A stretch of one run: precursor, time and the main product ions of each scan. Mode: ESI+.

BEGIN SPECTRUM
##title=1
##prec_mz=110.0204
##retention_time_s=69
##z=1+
> (87.0046, 100)
> (77.9994, 13)
> (96.0099, 9)
> (72.9379, 7)
> (88.0048, 6)
> (68.9434, 6)
> (90.9482, 4)
> (97.0100, 3)
> (86.0070, 3)
END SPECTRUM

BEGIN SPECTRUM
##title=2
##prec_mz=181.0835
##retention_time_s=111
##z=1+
> (116.9722, 100)
> (139.9881, 26)
> (140.0681, 18)
> (113.9638, 10)
> (56.9658, 9)
> (111.9692, 8)
> (176.9815, 6)
> (98.9621, 6)
> (123.0426, 6)
> (148.9622, 6)
> (57.9357, 5)
> (116.0025, 5)
> (134.0130, 5)
> (131.9748, 3)
END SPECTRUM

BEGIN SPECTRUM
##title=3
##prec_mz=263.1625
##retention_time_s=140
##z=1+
> (263.1637, 100)
> (95.0862, 9)
> (57.0708, 8)
> (67.0546, 7)
> (197.8626, 7)
> (242.0153, 6)
> (114.0559, 6)
END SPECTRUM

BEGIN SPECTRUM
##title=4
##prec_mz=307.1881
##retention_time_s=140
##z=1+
> (220.9059, 100)
> (307.1880, 49)
> (202.8958, 28)
> (238.9164, 19)
> (243.9224, 16)
> (192.9111, 11)
> (260.8843, 9)
> (210.9220, 9)
> (261.8873, 7)
> (174.9010, 6)
> (203.8812, 5)
> (197.0450, 5)
> (121.0286, 5)
> (297.6897, 4)
> (270.8083, 4)
> (71.0729, 3)
END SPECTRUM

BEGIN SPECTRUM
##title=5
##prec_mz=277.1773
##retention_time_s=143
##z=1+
> (277.1776, 100)
> (242.1831, 6)
END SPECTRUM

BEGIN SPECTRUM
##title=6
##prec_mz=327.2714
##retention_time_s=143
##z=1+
> (263.8908, 100)
> (95.0164, 96)
> (235.8955, 65)
> (262.8966, 32)
> (118.9676, 28)
> (245.8792, 25)
> (77.0059, 18)
> (234.9009, 18)
> (240.8742, 16)
> (212.8791, 11)
> (327.2711, 10)
> (253.9059, 10)
> (261.8946, 8)
> (281.9005, 8)
> (286.9066, 8)
> (230.8908, 7)
> (233.8997, 7)
> (239.8794, 7)
END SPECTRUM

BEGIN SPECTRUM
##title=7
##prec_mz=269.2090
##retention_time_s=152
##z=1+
> (269.2085, 100)
> (107.0860, 13)
> (95.0859, 12)
> (57.0707, 11)
> (215.1792, 10)
> (71.0863, 9)
> (195.0945, 9)
> (55.0550, 8)
> (240.1686, 7)
> (238.9657, 7)
> (81.0703, 7)
> (68.9265, 6)
END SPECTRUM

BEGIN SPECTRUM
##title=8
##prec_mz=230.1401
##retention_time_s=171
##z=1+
> (230.1404, 100)
> (148.0867, 22)
> (59.0819, 5)
END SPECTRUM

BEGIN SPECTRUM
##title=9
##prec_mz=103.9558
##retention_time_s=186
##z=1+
> (62.9299, 100)
> (60.0816, 60)
> (87.3609, 10)
> (95.8088, 8)
> (78.3802, 7)
> (60.2489, 6)
> (72.6840, 6)
> (56.6935, 6)
END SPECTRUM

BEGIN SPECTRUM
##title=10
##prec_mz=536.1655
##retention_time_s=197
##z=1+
> (299.0617, 100)
> (167.0555, 32)
> (91.0579, 21)
> (149.0448, 17)
> (300.0624, 14)
> (344.9761, 14)
> (73.0475, 14)
> (281.0505, 13)
> (239.0948, 9)
> (415.0372, 9)
> (359.0287, 8)
> (223.0642, 5)
> (283.0313, 5)
> (225.0443, 5)
> (221.0843, 4)
> (416.0373, 4)
END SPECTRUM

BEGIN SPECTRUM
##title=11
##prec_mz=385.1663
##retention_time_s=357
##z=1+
> (189.0055, 100)
> (385.1660, 68)
> (184.0739, 45)
> (174.9899, 39)
> (155.0006, 30)
> (140.9844, 26)
> (170.9951, 24)
> (167.0004, 24)
> (211.0264, 23)
> (205.0163, 23)
> (169.0157, 23)
> (209.0113, 23)
> (143.0002, 21)
> (181.0160, 19)
> (186.9893, 18)
> (215.0212, 18)
> (185.0106, 17)
> (183.0318, 16)
END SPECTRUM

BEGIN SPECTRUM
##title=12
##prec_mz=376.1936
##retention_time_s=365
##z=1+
> (335.1663, 100)
> (333.1501, 21)
> (336.1710, 15)
> (331.1342, 7)
> (334.1718, 4)
> (351.1649, 4)
> (294.7709, 3)
> (90.9482, 3)
> (220.8427, 3)
END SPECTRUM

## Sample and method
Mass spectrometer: Q Exactive
Sample: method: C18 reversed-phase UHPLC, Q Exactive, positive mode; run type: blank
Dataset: Lab Serum Samples - No Phree Kit 020520
